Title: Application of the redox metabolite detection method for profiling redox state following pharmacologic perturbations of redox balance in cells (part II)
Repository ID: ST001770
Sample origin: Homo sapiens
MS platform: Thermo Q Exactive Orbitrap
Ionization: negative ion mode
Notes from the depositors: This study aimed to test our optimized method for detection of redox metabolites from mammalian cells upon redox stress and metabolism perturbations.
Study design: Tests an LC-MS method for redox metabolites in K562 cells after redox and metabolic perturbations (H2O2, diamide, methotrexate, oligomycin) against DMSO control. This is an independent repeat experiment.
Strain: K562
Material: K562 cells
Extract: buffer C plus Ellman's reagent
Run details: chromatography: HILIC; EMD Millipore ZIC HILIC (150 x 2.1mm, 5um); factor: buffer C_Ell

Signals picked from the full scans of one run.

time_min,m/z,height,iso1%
12.38,163.025,1.1e5,-
12.42,503.946,5.2e5,-
12.42,199.000,6.1e4,-
12.46,106.996,1.1e6,-
12.46,251.470,8.4e5,25
12.46,402.012,3.8e5,10
12.46,369.000,3.1e5,10
12.46,304.079,2.2e5,14
12.46,252.469,1.2e5,-
12.46,402.046,1.1e5,-
12.46,537.935,9.6e4,-
12.46,118.999,8.7e4,-
12.46,601.937,8.7e4,-
12.46,505.948,7.8e4,-
12.46,122.968,7.1e4,-
12.46,623.909,7.1e4,-
12.46,493.454,7.0e4,-
12.46,601.925,6.4e4,-
12.46,579.947,6.1e4,-
12.46,521.958,6.0e4,35
12.49,121.030,7.9e5,-
12.49,93.035,1.3e5,-
12.49,189.004,1.2e5,-
12.49,118.952,8.6e4,-
12.49,388.976,6.2e4,-
12.49,367.053,6.1e4,-
12.53,131.083,3.2e5,-
12.53,216.929,1.4e5,-
12.53,198.060,7.6e4,-
12.53,335.017,6.7e4,-
12.56,117.019,2.7e5,-
12.56,244.997,2.0e5,-
12.56,151.040,1.4e5,-
12.56,458.949,9.8e4,-
12.56,102.056,6.9e4,-
12.60,143.108,8.4e5,-
12.60,78.959,3.4e5,-
12.60,247.010,7.5e4,-
12.60,220.972,6.3e4,-
12.64,422.088,4.0e5,16
12.64,194.947,1.4e5,-
12.64,312.950,9.3e4,-
12.64,260.475,9.2e4,-
12.64,314.906,7.6e4,-
12.64,335.017,7.1e4,-
12.64,281.969,6.7e4,-
12.64,418.951,6.2e4,-
12.64,307.031,6.2e4,-
12.67,197.912,5.3e5,-
12.67,129.092,2.7e5,-
12.67,395.969,1.6e5,-
12.67,226.018,1.4e5,-
12.67,421.227,1.2e5,-
12.67,500.972,1.1e5,-
12.67,310.979,9.3e4,-
12.67,396.961,8.8e4,-
12.67,293.937,8.2e4,-
12.67,474.898,7.9e4,-
12.71,198.002,7.7e5,-
12.71,89.024,7.1e5,-
12.71,135.986,6.5e5,-
12.71,197.970,4.7e5,-
12.71,80.965,3.1e5,-
12.71,167.989,3.0e5,-
12.71,125.995,3.0e5,-
12.71,109.007,2.7e5,-
12.71,176.936,2.0e5,-
12.71,411.996,1.8e5,5
12.71,286.920,1.6e5,-
12.71,110.025,1.4e5,-
12.71,241.218,1.1e5,-
12.71,434.928,1.0e5,-
12.74,169.992,6.3e5,-
12.74,136.994,6.2e5,-
12.74,110.000,1.5e5,-
12.74,415.923,1.2e5,-
12.74,235.171,1.2e5,-
12.74,236.998,1.0e5,-
12.74,532.905,9.6e4,-
12.78,213.982,1.1e6,-
12.78,125.002,5.5e5,-
12.78,198.004,5.4e5,-
12.78,198.018,5.0e5,-
12.78,168.984,3.6e5,-
12.78,138.986,3.1e5,-
12.78,639.941,2.2e5,9
12.78,253.944,1.6e5,-
12.78,325.185,1.5e5,-
12.78,257.966,1.1e5,-
12.78,313.004,9.5e4,-
12.78,388.945,8.9e4,-
12.82,121.030,8.9e5,-
12.82,458.903,8.3e5,18
12.82,317.946,7.1e5,3
12.82,98.490,5.3e5,-
12.82,538.922,2.4e5,-
12.82,212.003,1.6e5,-
12.82,317.937,1.5e5,-
12.82,437.906,1.5e5,-
12.82,84.009,1.4e5,-
12.82,314.906,1.1e5,-
12.82,223.028,1.0e5,-
12.82,282.252,9.9e4,-
12.85,259.961,2.4e5,3
12.85,216.929,2.0e5,-
12.85,168.082,1.6e5,-
12.85,133.014,1.5e5,-
12.85,176.936,1.2e5,-
12.85,235.171,1.1e5,-
12.85,256.237,8.6e4,-
12.85,336.888,8.4e4,-
12.85,263.475,8.2e4,-
12.85,281.969,7.0e4,-
12.87,440.945,1.8e5,-
12.89,297.048,1.8e5,-
12.89,87.045,1.7e5,-
12.89,286.920,1.7e5,-
12.89,388.945,1.0e5,-
12.89,245.039,8.1e4,-
12.89,418.951,7.8e4,-
12.89,325.934,7.1e4,-
12.89,332.961,6.5e4,-
12.93,226.018,1.5e5,-
12.93,339.928,1.3e5,4
12.93,239.060,1.0e5,-
12.93,241.218,6.7e4,-
12.95,337.042,1.5e5,7
12.96,182.010,9.4e4,-
13.00,71.014,1.4e5,-
13.00,129.056,1.0e5,-
13.00,288.918,8.6e4,-
13.00,289.010,7.7e4,-
13.00,143.072,6.6e4,-
13.03,73.030,7.2e5,-
13.03,601.011,5.0e5,15
13.03,199.171,2.2e5,-
13.03,402.996,2.1e5,11
13.03,622.995,1.5e5,17
13.03,118.952,1.5e5,-
13.03,698.991,1.2e5,-
13.03,720.972,1.1e5,-
13.03,96.960,9.9e4,-
13.03,129.039,9.2e4,-
13.03,168.013,8.8e4,-
13.03,112.988,7.8e4,-
13.03,157.087,7.7e4,-
13.03,100.040,6.4e4,-
13.07,172.025,5.8e5,8
13.07,125.025,3.4e5,-
13.07,113.024,1.2e5,-
13.07,105.019,1.1e5,-
13.07,323.029,9.0e4,-
13.07,184.986,8.9e4,-
13.07,169.014,7.7e4,-
13.07,97.030,6.6e4,-
13.07,238.910,6.5e4,-
13.11,116.983,7.2e5,-
13.11,193.024,1.5e5,-
13.11,158.127,8.2e4,-
13.11,174.947,7.2e4,-
13.14,551.044,1.7e5,20
13.14,392.048,1.2e5,-
13.14,595.010,7.5e4,-
13.14,112.988,6.1e4,-
13.18,521.984,8.3e5,-
13.18,361.042,4.5e5,14
13.18,475.049,3.6e5,19
13.18,209.031,2.9e5,-
13.18,271.473,1.3e5,24
13.18,386.034,9.4e4,14
13.18,442.018,8.3e4,-
13.18,559.932,6.0e4,-
13.20,543.952,3.1e5,31
13.22,117.019,2.2e5,-
13.22,240.054,1.4e5,-
13.22,573.028,1.0e5,23
13.22,356.027,9.5e4,28
13.22,497.032,8.5e4,5
13.22,297.883,7.1e4,-
13.22,149.028,6.4e4,-
13.25,312.037,1.2e5,-
13.25,349.042,1.1e5,19
13.25,522.987,8.6e4,-
13.25,367.053,8.3e4,-
13.25,485.199,6.3e4,23
13.27,323.147,6.8e4,-
13.29,89.024,5.8e5,-
13.29,110.025,1.1e5,-
13.29,220.900,6.1e4,-
13.33,189.004,8.3e5,7
13.33,224.916,1.2e5,-
13.33,192.920,7.6e4,-
13.33,260.893,6.0e4,-
13.36,121.030,9.2e5,-
13.36,158.944,1.4e5,-
13.40,96.970,1.1e6,-
13.40,222.915,7.9e4,-
13.40,228.932,6.3e4,-
13.44,153.067,1.8e5,-
13.44,122.968,1.5e5,-
13.44,194.947,1.1e5,-
13.47,147.030,4.9e5,-
13.47,295.886,8.6e4,-
13.47,198.918,6.3e4,-
13.51,287.039,9.4e4,-
13.51,223.088,6.9e4,-
13.51,281.023,6.9e4,-
13.51,385.017,6.7e4,-
13.51,285.038,6.3e4,-
13.53,265.057,2.8e5,7
13.53,313.186,1.5e5,15
13.54,185.091,1.2e5,-
13.54,187.966,1.1e5,-
13.54,219.067,8.4e4,-
13.54,203.089,8.1e4,-
13.54,327.032,5.9e4,-
13.58,147.030,4.7e5,-
13.58,347.026,3.9e5,-
13.58,153.113,6.3e4,-
13.62,121.030,1.1e6,-
13.62,89.025,4.7e5,-
13.62,133.014,1.6e5,-
13.62,483.986,8.4e4,20
13.62,337.042,6.3e4,-
13.64,440.022,2.5e5,14
13.65,73.030,6.9e5,-
13.65,240.052,6.5e5,9
13.65,216.052,2.4e5,-
13.65,364.027,2.3e5,-
13.65,229.959,2.2e5,-
13.65,462.005,1.8e5,13
13.65,663.117,1.2e5,31
13.65,76.970,1.2e5,-
13.65,171.103,1.0e5,-
13.65,146.046,9.6e4,-
13.65,75.045,8.9e4,-
13.65,358.010,7.7e4,-
13.65,136.965,6.9e4,-
13.65,172.062,6.9e4,-
13.65,386.009,6.8e4,-
13.65,284.041,6.5e4,-
13.67,342.045,9.1e5,12
13.69,159.528,2.4e5,15
13.69,418.041,6.5e4,-
13.69,320.078,6.2e4,-
13.73,121.030,9.8e5,8
13.73,166.023,2.2e5,-
13.73,127.004,1.7e5,-
13.80,91.022,7.9e5,-
13.80,156.943,1.3e5,-
13.82,228.932,6.2e4,-
13.84,264.952,1.3e5,-
13.84,188.940,1.2e5,-
13.91,235.079,2.3e5,6
13.91,315.046,1.3e5,-
13.91,301.051,9.7e4,-
13.91,516.967,8.5e4,-
13.91,279.069,6.4e4,-
13.93,391.041,6.7e4,-
13.94,295.034,7.1e4,-
13.94,231.948,6.3e4,-
13.94,253.077,6.3e4,-
13.94,543.170,6.2e4,-
13.98,129.019,6.1e5,-
13.98,293.063,5.0e5,-
13.98,89.024,4.8e5,-
13.98,391.181,2.6e5,13
13.98,467.176,1.4e5,15
13.98,489.158,1.3e5,16
14.02,188.020,9.0e4,-
14.02,543.294,8.7e4,-
14.05,91.022,7.8e5,-
14.05,619.308,6.0e5,-
14.05,147.030,6.0e5,-
14.05,445.194,3.7e5,-
14.05,173.111,2.4e5,-
14.05,154.062,2.2e5,-
14.05,145.014,2.2e5,-
14.05,641.291,1.6e5,31
14.05,369.187,1.2e5,-
14.05,127.999,1.1e5,-
14.05,815.403,1.1e5,-
14.05,385.174,6.1e4,-
14.07,543.312,2.3e5,21
14.09,173.097,3.0e5,-
14.09,235.122,2.8e5,-
14.09,115.004,1.9e5,-
14.09,213.085,1.4e5,-
14.09,239.140,1.3e5,12
14.09,151.040,9.9e4,-
14.09,384.193,9.1e4,-
14.09,294.135,7.4e4,28
14.09,967.534,7.2e4,-
14.11,559.276,1.3e5,30
14.12,370.203,3.3e5,-
14.12,173.112,3.1e5,-
14.12,717.426,2.9e5,34
14.12,173.095,1.5e5,-
14.12,135.971,1.4e5,-
14.12,620.311,1.3e5,30
14.12,557.306,8.4e4,30
14.12,132.080,8.3e4,-
14.12,294.180,7.1e4,-
14.12,116.072,6.6e4,-
14.12,238.128,6.4e4,-
14.12,913.519,6.2e4,-
14.16,94.981,1.1e6,-
14.16,891.539,1.7e5,36
14.16,869.558,1.6e5,33
14.16,170.997,1.0e5,-
14.16,95.980,8.2e4,-
14.16,190.036,8.1e4,-
14.16,383.194,6.4e4,-
14.16,174.017,6.2e4,-
14.16,195.051,6.2e4,-
14.16,77.274,6.0e4,-
14.20,174.102,6.7e5,7
14.20,73.029,6.4e5,-
14.20,237.125,4.5e5,-
14.20,183.113,3.3e5,-
14.20,169.098,2.8e5,9
14.20,173.115,1.3e5,-
14.20,531.336,8.7e4,22
14.20,185.155,8.0e4,-
14.20,157.081,7.9e4,-
14.20,733.391,7.3e4,-
14.20,135.045,6.7e4,-
14.20,989.515,6.4e4,64
14.23,91.022,8.3e5,-
14.23,129.019,6.4e5,-
14.23,114.056,1.4e5,-
14.23,739.406,9.1e4,-
14.23,83.014,6.1e4,-
14.27,565.294,3.2e5,25
14.27,755.375,6.8e4,-
14.27,719.401,6.4e4,-
14.29,385.163,1.3e5,18
14.30,73.029,6.1e5,4
14.30,271.081,3.8e5,-
14.30,178.060,3.1e5,-
14.30,251.094,1.1e5,-
14.30,433.175,9.6e4,12
14.30,205.160,8.6e4,-
14.30,761.391,8.2e4,-
14.30,837.386,6.8e4,-
14.34,293.176,3.2e5,-
14.34,229.062,2.2e5,-
14.34,99.009,1.9e5,-
14.34,407.145,6.6e4,-
14.38,489.158,1.3e5,-
14.38,391.168,7.1e4,-
14.41,94.981,1.0e6,-
14.41,143.108,6.4e5,-
14.41,147.030,4.9e5,-
14.41,196.090,7.3e4,-
14.45,89.024,4.6e5,-
14.45,172.958,1.1e5,-
14.45,112.988,7.2e4,-
14.45,142.999,6.2e4,-
14.49,96.970,7.4e5,-
14.49,235.079,2.2e5,8
14.49,391.041,6.3e4,-
14.51,279.069,7.2e4,-
14.52,295.034,7.9e4,-
14.52,253.077,7.2e4,-
14.56,301.051,1.3e5,-
14.56,337.028,7.5e4,-
14.60,315.046,1.4e5,-
14.63,143.108,6.5e5,-
14.67,91.022,7.6e5,-
14.67,121.030,7.2e5,-
14.67,90.971,2.4e5,-
14.67,187.120,1.4e5,-
14.70,213.982,5.4e5,9
14.81,96.970,6.8e5,-
14.81,73.030,6.3e5,-
14.81,152.927,7.9e4,-
14.85,94.981,9.7e5,-
14.85,90.971,2.6e5,-
14.85,116.929,8.0e4,-
14.85,194.906,7.1e4,-
14.92,388.945,9.7e4,-
14.92,112.937,8.5e4,-
14.96,91.022,7.3e5,-
14.96,89.025,3.5e5,-
14.96,100.986,2.6e5,-
15.09,258.892,7.1e4,-
15.11,90.971,2.7e5,-
15.11,260.892,7.0e4,-
15.14,143.108,6.4e5,-
15.14,118.952,1.1e5,-
15.18,158.944,1.4e5,-
15.22,121.030,7.2e5,-
15.22,295.885,6.6e4,-
15.29,96.970,5.9e5,-
15.29,216.929,9.9e4,-
15.33,128.035,1.0e6,-
15.33,129.092,1.8e5,-
15.33,176.942,9.5e4,-
15.36,91.022,7.5e5,-
